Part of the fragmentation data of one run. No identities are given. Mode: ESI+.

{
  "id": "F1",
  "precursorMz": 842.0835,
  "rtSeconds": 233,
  "mzs": [129.0957, 141.0965, 181.0941, 209.0848, 284.1145, 370.7155, 381.1657, 382.1729, 612.6443, 612.9888, 613.3210, 739.3655, 740.0394, 842.0817],
  "intensities": [422, 367, 380, 348, 487, 464, 639, 397, 660, 939, 1000, 553, 363, 588]
}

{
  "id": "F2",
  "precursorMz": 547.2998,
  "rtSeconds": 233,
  "mzs": [129.0997, 175.1153, 183.1410, 198.1221, 215.1316, 226.1118, 227.1143, 228.1611, 245.1147, 325.1743, 361.2115, 412.2024, 490.2466, 491.2537],
  "intensities": [628, 572, 392, 430, 406, 830, 306, 425, 387, 1000, 407, 319, 561, 370]
}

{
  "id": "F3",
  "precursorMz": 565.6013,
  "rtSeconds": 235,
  "mzs": [129.1018, 136.0756, 147.1099, 185.0918, 203.0813, 213.0874, 226.1179, 240.1324, 244.1303, 262.1375, 268.1317, 344.1250, 409.2086, 456.2086],
  "intensities": [1000, 238, 242, 154, 153, 237, 310, 454, 214, 202, 150, 156, 141, 146]
}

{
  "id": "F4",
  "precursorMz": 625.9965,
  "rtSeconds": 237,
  "mzs": [110.0717, 129.1024, 280.1405, 331.9531, 477.9915, 478.9910, 540.0048, 541.0070, 542.0057, 558.0150, 559.0162, 622.0261, 623.0299, 624.0316],
  "intensities": [41, 37, 58, 39, 35, 47, 66, 173, 36, 36, 50, 196, 1000, 284]
}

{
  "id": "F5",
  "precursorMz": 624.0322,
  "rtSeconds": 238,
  "mzs": [393.9694, 455.9863, 475.9927, 477.9875, 540.0049, 558.0160, 622.0294, 624.0330],
  "intensities": [32, 24, 27, 47, 112, 38, 1000, 22]
}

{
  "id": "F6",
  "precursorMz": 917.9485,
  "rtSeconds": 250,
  "mzs": [101.0711, 110.0720, 129.1020, 207.1198, 235.1199, 237.1202, 265.1163, 357.2116, 622.0331, 663.3313, 697.3311, 703.3596, 712.3598, 917.9482],
  "intensities": [394, 380, 404, 408, 404, 1000, 749, 481, 610, 463, 474, 383, 481, 892]
}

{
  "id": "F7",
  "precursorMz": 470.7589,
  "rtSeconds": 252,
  "mzs": [120.0801, 121.0841, 129.1014, 147.1110, 171.1127, 181.0963, 199.1072, 207.1113, 233.1633, 248.1578, 282.1427, 349.2058, 359.1910, 446.2574],
  "intensities": [1000, 82, 190, 129, 122, 119, 107, 156, 284, 276, 168, 104, 89, 242]
}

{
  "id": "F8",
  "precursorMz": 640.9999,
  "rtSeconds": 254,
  "mzs": [110.0715, 129.1008, 130.0702, 159.0705, 182.1249, 202.0859, 203.0811, 227.0996, 284.1360, 386.2025, 391.1974, 582.0225, 602.0231, 640.9976],
  "intensities": [568, 1000, 320, 272, 236, 286, 241, 253, 250, 291, 272, 258, 583, 344]
}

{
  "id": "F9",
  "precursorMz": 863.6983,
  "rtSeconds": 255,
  "mzs": [129.1026, 173.0910, 173.1278, 183.1491, 201.1218, 211.1428, 243.1068, 272.1596, 273.1613, 325.1854, 342.1802, 342.2080, 373.2057, 454.2493],
  "intensities": [178, 193, 1000, 262, 551, 158, 171, 330, 123, 161, 155, 170, 205, 130]
}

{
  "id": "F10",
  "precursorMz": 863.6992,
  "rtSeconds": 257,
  "mzs": [129.1021, 173.0909, 173.1277, 174.1290, 183.1481, 201.1229, 211.1460, 243.1074, 272.1578, 325.1851, 342.1772, 373.2060, 453.2439, 552.3102],
  "intensities": [396, 316, 1000, 226, 425, 856, 238, 269, 394, 212, 203, 461, 237, 203]
}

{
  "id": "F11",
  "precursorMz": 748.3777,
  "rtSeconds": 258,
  "mzs": [101.0721, 110.0709, 115.0864, 129.1009, 203.1016, 213.0891, 223.1564, 226.1190, 283.1405, 318.1310, 332.1745, 387.1897, 397.2293, 507.2559],
  "intensities": [141, 240, 176, 391, 1000, 152, 155, 237, 177, 253, 146, 145, 141, 232]
}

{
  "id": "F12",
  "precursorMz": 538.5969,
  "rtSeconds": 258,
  "mzs": [104.0516, 110.0705, 112.0902, 120.0792, 129.1019, 172.1067, 175.1179, 178.1382, 186.1208, 191.1141, 235.0828, 255.1429, 332.1908, 508.9767],
  "intensities": [328, 624, 251, 1000, 808, 280, 407, 232, 236, 284, 236, 324, 242, 244]
}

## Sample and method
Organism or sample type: Homo sapiens
Mass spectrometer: maXis
Preparation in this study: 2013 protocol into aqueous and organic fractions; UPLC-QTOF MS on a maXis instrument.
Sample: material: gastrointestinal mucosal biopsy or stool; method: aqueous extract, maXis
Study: Human dataset
Keywords: Human, Gastrointestinal tract
Accession: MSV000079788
